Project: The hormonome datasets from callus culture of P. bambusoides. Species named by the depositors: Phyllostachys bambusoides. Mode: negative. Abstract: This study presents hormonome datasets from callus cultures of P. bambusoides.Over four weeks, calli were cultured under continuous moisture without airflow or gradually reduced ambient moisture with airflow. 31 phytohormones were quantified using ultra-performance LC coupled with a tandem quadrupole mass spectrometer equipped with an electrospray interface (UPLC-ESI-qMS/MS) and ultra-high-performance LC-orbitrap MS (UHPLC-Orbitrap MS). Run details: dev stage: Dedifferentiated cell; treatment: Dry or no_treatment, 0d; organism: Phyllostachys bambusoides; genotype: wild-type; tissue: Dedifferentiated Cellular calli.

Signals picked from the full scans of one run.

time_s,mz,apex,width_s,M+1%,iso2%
364,291.135,3.5e4,6,-,-
366,289.181,1.7e3,3,-,-
368,291.091,1.3e5,8,-,-
369,289.024,2.7e3,4,-,-
371,291.172,4.9e4,4,-,-
372,289.166,3.0e6,4,-,-
372,291.181,3.0e5,4,-,-
374,291.161,1.5e3,5,-,-
375,291.196,2.0e3,3,-,-
377,291.099,5.2e4,6,-,-
379,289.026,2.4e3,3,-,-
379,291.164,1.9e3,3,-,-
379,289.084,1.4e4,12,-,-
381,291.196,2.6e3,8,-,-
381,289.075,1.2e4,5,-,-
381,289.060,2.9e3,5,-,-
382,289.112,4.7e3,6,-,-
383,291.181,1.2e5,5,-,-
386,289.120,4.3e4,4,-,-
387,291.108,3.8e4,16,-,-
388,291.091,4.1e5,5,-,-
389,291.135,1.1e5,5,-,-
390,289.130,3.3e5,5,-,-
390,291.052,8.1e3,5,-,-
391,291.161,1.8e3,11,-,-
393,289.105,6.3e3,5,-,-
394,291.196,2.1e3,3,-,-
394,291.063,1.0e4,10,-,-
395,289.143,2.5e3,4,-,-
395,289.139,2.4e3,3,-,-
396,291.181,1.3e5,4,-,-
397,289.179,3.7e3,10,-,-
398,291.172,1.1e4,12,-,-
398,289.149,4.9e3,10,-,-
398,289.183,4.3e3,11,-,-
399,289.152,2.9e3,3,-,-
400,289.061,2.1e3,8,-,-
402,289.130,2.0e5,16,-,-
403,291.161,1.9e3,11,-,-
404,289.083,1.6e4,6,-,-
405,291.118,1.2e4,4,-,-
405,289.024,3.1e3,4,-,-
405,291.181,8.5e4,8,-,-
406,289.183,3.0e3,3,-,-
407,289.179,2.8e3,2,-,-
407,289.112,3.6e3,15,-,-
410,291.196,1.9e3,4,-,-
412,289.120,2.0e4,6,-,-
414,291.096,8.6e5,4,-,-
415,291.181,1.1e5,4,-,-
415,289.179,5.1e3,6,-,-
416,289.152,4.5e3,5,-,-
417,289.183,6.1e3,7,-,-
417,291.145,1.6e5,6,-,-
418,289.104,4.6e3,5,-,-
419,291.196,2.4e3,6,-,-
422,291.181,1.0e5,6,-,-
423,289.076,1.3e5,6,-,-
424,291.135,2.6e5,8,-,-
427,291.109,3.7e4,10,-,-
427,289.092,1.6e5,5,-,-
428,289.084,2.2e4,6,-,-
430,289.152,3.8e3,3,-,-
431,291.091,4.9e4,7,-,-
432,289.109,1.4e4,4,-,-
434,291.145,2.9e5,5,-,-
436,289.166,1.8e6,5,-,-
436,289.130,3.1e5,6,-,-
436,291.171,2.9e4,6,-,-
437,291.099,7.3e4,6,-,-
438,289.103,4.7e3,5,-,-
441,291.195,1.4e3,3,-,-
441,289.069,3.1e3,5,-,-
441,289.083,2.2e4,5,-,-
442,291.159,1.4e3,5,-,-
443,291.161,1.3e3,9,-,-
443,289.120,3.0e4,4,-,-
444,289.062,2.2e4,31,-,-
444,291.196,1.1e3,3,-,-
445,289.012,6.3e3,20,-,-
446,291.052,3.4e3,17,-,-
448,289.130,5.9e5,6,-,-
452,137.049,8.4e3,4,-,-
452,137.052,6.1e3,4,-,-
453,141.031,3.2e3,5,-,-
453,137.061,3.3e3,4,-,-
454,141.056,1.9e4,20,-,-
454,136.991,2.7e3,4,-,-
454,141.092,1.3e4,7,-,-
455,140.986,3.2e4,3,-,-
455,137.061,2.3e3,12,-,-
458,141.050,3.1e3,3,-,-
459,137.020,5.0e4,3,-,-
460,137.027,1.5e3,7,-,-
463,141.017,4.2e4,71,-,-
463,137.044,2.1e3,7,-,-
464,137.036,3.3e3,15,-,-
464,136.999,1.2e3,13,-,-
465,137.097,1.5e3,5,-,-
466,141.050,5.9e3,2,-,-
466,137.029,6.0e2,3,-,-
467,140.986,4.0e4,6,-,-
468,137.061,3.2e3,3,-,-
468,137.036,3.0e3,8,-,-
469,137.029,6.1e2,2,-,-
470,137.024,1.6e5,34,-,-
472,141.056,1.2e4,4,-,-
472,137.020,3.2e3,6,-,-
474,136.999,1.3e3,44,-,-
475,140.986,3.7e4,7,-,-
475,137.097,4.6e2,2,-,-
476,137.036,3.3e3,14,-,-
479,137.004,1.8e3,28,-,-
479,136.974,1.2e3,5,-,-
480,141.065,8.0e2,3,-,-
482,137.061,4.9e3,7,-,-
482,141.050,8.0e5,7,-,-
483,137.029,1.0e3,3,-,-
488,141.067,6.2e2,4,-,-
488,137.024,2.1e5,14,-,-
492,140.986,4.3e4,10,-,-
492,137.036,2.9e3,3,-,-
496,137.044,1.3e3,12,-,-
497,137.097,3.1e3,6,-,-
498,136.991,1.9e3,3,-,-
499,141.092,1.5e4,16,-,-
500,140.986,2.9e4,4,-,-
504,140.986,2.9e4,3,-,-
505,136.991,2.2e3,7,-,-
507,137.044,7.8e2,2,-,-
508,137.049,1.2e3,4,-,-
508,140.986,3.7e4,6,-,-
508,137.004,1.2e3,7,-,-
509,137.050,2.0e3,5,-,-
509,137.052,1.2e3,4,-,-
510,137.036,3.3e3,11,-,-
511,141.002,1.6e3,10,-,-
514,136.991,2.9e3,5,-,-
514,137.097,9.7e2,4,-,-
516,137.036,2.9e3,4,-,-
517,141.092,2.1e4,6,-,-
518,140.986,4.1e4,9,-,-
521,141.031,3.6e3,27,-,-
521,137.036,2.7e3,2,-,-
522,141.050,5.4e3,2,-,-
523,347.162,2.4e5,3,-,-
524,347.118,5.7e4,5,-,-
524,349.059,2.0e3,2,-,-
526,349.105,4.1e4,10,-,-
526,347.099,6.9e3,6,-,-
527,349.133,7.6e3,3,-,-
527,349.058,1.3e3,2,-,-
529,347.172,1.0e6,5,-,-
529,349.187,1.2e5,5,-,-
530,349.115,2.2e4,6,-,-
531,349.177,1.1e5,5,-,-
533,347.089,7.5e5,4,-,-
533,349.151,3.1e5,17,-,-
538,348.970,4.8e3,4,-,-
539,347.056,3.4e3,8,-,-
542,347.191,7.3e4,4,-,-
542,349.141,2.2e4,8,-,-
542,347.125,8.4e4,8,-,-
543,349.163,2.2e6,5,-,-
544,347.099,4.9e3,15,-,-
545,349.223,9.3e3,11,-,-
546,347.081,9.2e3,5,-,-
547,349.069,3.5e3,2,-,-
550,349.214,1.9e3,5,-,-
551,347.162,3.5e4,5,-,-
551,347.117,1.0e4,22,-,-
553,349.094,5.3e5,4,-,-
553,349.187,1.3e5,16,-,-
553,347.098,4.2e3,2,-,-
555,347.227,3.1e3,3,-,-
556,347.198,2.6e3,9,-,-
556,349.104,3.5e4,10,-,-
556,347.072,1.6e3,3,-,-
557,346.962,4.8e3,5,-,-
561,347.145,7.6e3,4,-,-
561,347.006,1.8e3,3,-,-
561,349.214,2.5e3,4,-,-
562,347.079,2.1e3,4,-,-
562,349.162,6.7e3,5,-,-
565,347.135,5.7e5,5,-,-
566,349.141,3.7e4,7,-,-
567,346.995,9.3e4,47,-,-
568,349.070,3.1e3,6,-,-
569,347.198,3.6e3,3,-,-
569,349.114,8.2e3,16,-,-
569,347.078,7.7e3,3,-,-
572,179.014,2.5e4,68,-,-
572,178.994,4.2e3,119,-,-
575,179.108,2.2e3,16,-,-
575,174.049,9.9e2,3,-,-
576,179.083,4.4e3,5,-,-
579,179.088,7.0e4,5,-,-
580,174.122,7.1e2,2,-,-
581,178.958,9.4e2,4,-,-
583,179.119,5.5e3,5,-,-
584,179.091,1.3e3,4,-,-
588,174.056,3.4e3,19,-,-
590,179.046,3.1e3,7,-,-
591,174.085,1.4e5,5,-,-
592,179.056,5.1e3,66,-,-
593,174.122,1.0e4,5,-,-
595,174.097,3.2e3,4,-,-
597,174.049,1.4e3,4,-,-
597,178.978,2.5e4,68,-,-
597,179.072,3.2e4,8,-,-
599,174.067,2.5e3,5,-,-
600,179.066,7.1e2,4,-,-
605,174.041,2.9e3,16,-,-
605,179.035,1.7e5,8,-,-
607,179.048,7.2e4,6,-,-
612,174.049,7.9e2,5,-,-
614,179.002,2.9e3,6,-,-
614,179.010,1.2e4,32,-,-
617,179.119,9.5e3,5,-,-
620,174.097,3.9e3,8,-,-
625,174.122,7.7e3,6,-,-
625,174.049,1.2e3,4,-,-
627,179.072,4.4e4,8,-,-
627,173.995,1.0e3,3,-,-
629,174.049,8.2e2,3,-,-
636,174.028,1.2e3,4,-,-
637,179.088,7.2e5,5,-,-
639,174.085,5.3e4,6,-,-
643,174.110,1.2e3,5,-,-
644,178.957,8.4e2,5,-,-
644,174.056,6.5e3,9,-,-
649,179.108,1.5e3,7,-,-
650,174.077,9.0e2,6,-,-
652,179.046,2.6e3,16,-,-
652,179.075,1.2e3,3,-,-
653,174.077,7.1e2,4,-,-
660,179.108,1.4e3,8,-,-
661,174.110,2.8e3,5,-,-
662,179.071,5.4e5,7,-,-
663,174.122,2.2e4,5,-,-
663,179.080,2.8e3,5,-,-
667,174.085,2.7e4,8,-,-
669,179.082,1.3e3,3,-,-
670,174.077,5.4e3,6,-,-
674,179.071,4.9e5,7,-,-
674,174.122,2.3e4,11,-,-
675,179.081,2.5e3,4,-,-
675,179.091,4.8e2,2,-,-
676,174.093,2.2e3,5,-,-
676,179.108,2.0e3,9,-,-
677,174.049,1.3e3,8,-,-
678,178.943,6.3e2,2,-,-
678,173.995,1.3e3,4,-,-
679,174.020,1.9e3,13,-,-
680,179.082,8.5e2,4,-,-
682,179.026,4.5e3,3,-,-
684,179.035,1.1e6,6,-,-
686,174.077,7.9e2,5,-,-
687,179.046,2.9e3,2,-,-
689,174.049,1.0e3,4,-,-
689,178.999,3.6e3,119,-,-
690,174.020,1.2e3,9,-,-
692,269.249,1.8e3,2,-,-
694,269.140,1.5e5,10,-,-
695,262.993,1.6e3,4,-,-
696,269.044,1.9e3,5,-,-
697,263.112,2.7e4,10,-,-
699,269.249,2.0e3,3,-,-
700,263.093,1.5e5,5,-,-
701,269.079,1.3e3,2,-,-
702,269.067,2.7e3,11,-,-
702,269.058,1.3e3,6,-,-
703,263.104,3.2e4,10,-,-
704,263.129,4.2e3,26,-,-
705,269.123,9.0e3,5,-,-
705,269.115,1.4e3,12,-,-
705,263.042,1.3e3,3,-,-
709,269.151,3.0e3,4,-,-
709,269.158,1.3e3,6,-,-
710,269.059,3.0e3,6,-,-
710,263.150,1.9e4,6,-,-
713,269.151,1.7e3,2,-,-
714,263.077,9.2e3,11,-,-
714,269.044,2.5e3,7,-,-
717,269.114,2.2e3,3,-,-
718,263.124,3.0e3,3,-,-
721,262.935,1.5e3,3,-,-
721,262.993,1.3e3,5,-,-
722,269.151,3.4e3,3,-,-
723,263.093,8.3e4,6,-,-
724,269.167,9.5e3,5,-,-
725,262.993,1.8e3,3,-,-
726,269.249,1.8e3,4,-,-
727,269.078,1.6e3,7,-,-
727,269.115,4.2e3,8,-,-
728,269.094,4.1e3,4,-,-
729,263.129,2.4e4,5,-,-
731,263.140,2.0e3,17,-,-
732,269.103,3.3e5,5,-,-
732,262.935,1.2e3,7,-,-
735,263.041,1.3e3,3,-,-
737,269.176,2.0e4,5,-,-
738,269.123,5.3e3,5,-,-
740,263.150,1.1e6,5,-,-
741,269.022,2.1e3,5,-,-
742,269.059,2.4e3,6,-,-
742,269.006,1.2e3,3,-,-
743,263.035,2.2e3,6,-,-
745,269.093,2.4e4,5,-,-
745,269.159,3.7e4,4,-,-
745,269.045,6.5e3,6,-,-
748,263.104,1.0e6,5,-,-
749,268.980,1.9e3,3,-,-
749,269.115,1.4e3,5,-,-
750,269.151,6.7e3,5,-,-
752,269.249,2.1e3,17,-,-
754,269.059,2.7e3,5,-,-
757,263.093,3.7e6,4,-,-
759,269.159,1.5e3,4,-,-
759,269.124,2.0e3,5,-,-
759,263.035,1.9e3,2,-,-
761,269.059,2.5e3,5,-,-
762,269.150,1.6e4,5,-,-
762,269.123,2.0e3,3,-,-
763,263.042,1.1e3,2,-,-
765,269.067,2.5e3,6,-,-
765,263.035,1.6e3,3,-,-
766,269.115,1.7e3,10,-,-
766,262.976,1.5e3,8,-,-
767,269.046,2.5e3,2,-,-
768,263.150,3.8e4,5,-,-
773,263.129,6.7e4,4,-,-
773,269.067,2.4e3,12,-,-
775,269.176,4.9e4,5,-,-
776,263.186,1.1e3,2,-,-
776,263.140,1.4e3,8,-,-
778,269.130,7.9e3,4,-,-
779,269.103,5.9e4,6,-,-
779,263.150,1.4e4,5,-,-
781,269.249,1.3e3,2,-,-
782,269.067,2.0e3,2,-,-
783,263.177,3.2e3,6,-,-
784,269.166,1.4e6,5,-,-
787,269.175,5.0e4,6,-,-
788,263.129,6.2e5,5,-,-
788,269.115,2.2e3,6,-,-
789,263.041,4.2e3,8,-,-
789,269.025,2.0e3,6,-,-
790,263.149,8.8e3,6,-,-
791,269.046,3.7e3,4,-,-
792,263.025,5.8e3,5,-,-
792,262.993,1.3e3,3,-,-
792,269.140,2.2e5,7,-,-
795,269.059,2.3e3,4,-,-
796,269.249,1.7e3,3,-,-
797,269.088,1.3e4,107,-,-
798,268.999,6.6e4,6,-,-
799,269.123,3.5e3,12,-,-
800,262.993,1.3e3,3,-,-
800,269.151,2.3e3,3,-,-
800,263.140,1.4e3,7,-,-
801,269.067,2.8e3,4,-,-
802,262.935,1.2e3,3,-,-
802,269.176,4.1e4,5,-,-
803,263.042,1.3e3,6,-,-
804,263.177,1.3e3,5,-,-
804,269.159,4.3e3,5,-,-
805,269.130,1.4e3,2,-,-
805,262.935,1.7e3,5,-,-
805,263.035,1.5e3,6,-,-
807,269.005,1.0e3,2,-,-
807,263.068,2.6e3,9,-,-
808,262.993,1.4e3,4,-,-
808,269.249,1.7e3,5,-,-
810,263.140,1.5e3,10,-,-
811,269.167,1.8e3,3,-,-
811,269.124,1.8e3,3,-,-
813,268.999,2.8e4,6,-,-
813,269.249,1.6e3,6,-,-
814,263.077,9.5e3,6,-,-
814,269.082,9.4e3,7,-,-
815,269.151,2.1e3,3,-,-
815,269.167,1.7e3,3,-,-
816,262.935,1.4e3,3,-,-
819,263.041,1.3e3,4,-,-
819,269.176,3.0e4,6,-,-
821,263.035,1.5e3,5,-,-
821,269.249,1.3e3,2,-,-
822,269.067,2.1e3,4,-,-
822,269.123,1.6e3,7,-,-
823,262.988,1.3e4,6,-,-
824,269.167,1.1e3,2,-,-
825,269.094,6.2e3,4,-,-
825,263.041,1.2e3,2,-,-
826,262.934,1.6e3,6,-,-
827,263.149,5.3e3,8,-,-
828,269.151,2.7e3,5,-,-
828,269.067,1.8e3,8,-,-
828,269.123,1.0e3,2,-,-
831,269.006,1.6e3,3,-,-
